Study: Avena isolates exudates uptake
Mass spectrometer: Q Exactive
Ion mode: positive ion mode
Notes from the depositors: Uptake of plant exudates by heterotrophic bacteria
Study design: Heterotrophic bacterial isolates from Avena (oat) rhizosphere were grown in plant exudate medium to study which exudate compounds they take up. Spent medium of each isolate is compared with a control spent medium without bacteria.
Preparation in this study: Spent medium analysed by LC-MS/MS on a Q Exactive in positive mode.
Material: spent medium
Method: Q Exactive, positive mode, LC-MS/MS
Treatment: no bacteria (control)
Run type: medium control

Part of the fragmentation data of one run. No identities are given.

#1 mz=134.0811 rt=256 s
56.051	15
74.061	100
134.082	13

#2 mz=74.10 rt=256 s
56.051	50
74.097	100

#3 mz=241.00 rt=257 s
196.966	6
213.993	100
223.978	62
232.004	80

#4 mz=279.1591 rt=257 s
57.071	5
86.097	60
149.024	100
166.087	8
167.035	8
256.004	9

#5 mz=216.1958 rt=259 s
76.077	11
85.066	1
116.108	21
160.134	1
216.197	100

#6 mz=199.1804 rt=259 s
69.071	10
74.097	100
100.077	35
111.117	14
199.182	68

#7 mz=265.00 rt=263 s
223.978	46
241.988	100
256.004	36

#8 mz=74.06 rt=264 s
56.051	100
74.061	25

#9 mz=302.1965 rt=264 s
62.061	3
102.092	46
123.118	12
302.197	100

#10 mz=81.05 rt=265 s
52.019	9
54.035	100
65.995	5

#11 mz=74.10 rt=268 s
56.051	55
74.097	100

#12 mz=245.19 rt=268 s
86.097	100
245.187	11

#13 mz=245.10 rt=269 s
86.097	100
245.100	43

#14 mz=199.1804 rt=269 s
69.071	13
74.097	100
100.077	29
111.117	16
199.181	81

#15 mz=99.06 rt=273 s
81.046	100
99.056	13

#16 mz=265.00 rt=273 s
223.978	44
241.988	100
256.004	40

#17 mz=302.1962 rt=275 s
62.061	3
102.092	50
123.118	11
302.197	100

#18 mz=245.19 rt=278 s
86.097	100
245.187	10

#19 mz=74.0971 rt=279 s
56.051	42
74.097	100

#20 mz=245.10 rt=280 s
86.097	100
245.100	42

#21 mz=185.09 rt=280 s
102.092	38
103.095	2
167.082	3
185.093	100

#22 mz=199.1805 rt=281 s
69.071	10
74.097	100
100.077	31
111.118	11
199.182	66

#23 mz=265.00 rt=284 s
223.978	41
241.988	100
256.004	40

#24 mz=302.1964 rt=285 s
62.061	4
102.092	54
123.118	14
302.197	100

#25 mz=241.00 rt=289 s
60.045	6
213.993	100
223.978	46
232.004	77

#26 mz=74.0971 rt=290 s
56.051	19
74.097	100

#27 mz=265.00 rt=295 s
72.082	4
223.978	40
241.988	100
256.004	39

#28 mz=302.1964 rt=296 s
62.061	4
102.092	55
123.118	13
302.197	100

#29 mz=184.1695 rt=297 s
102.092	100
184.170	37

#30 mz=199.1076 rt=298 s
69.071	3
74.097	35
100.077	11
111.117	4
142.087	3
181.098	3
199.109	100
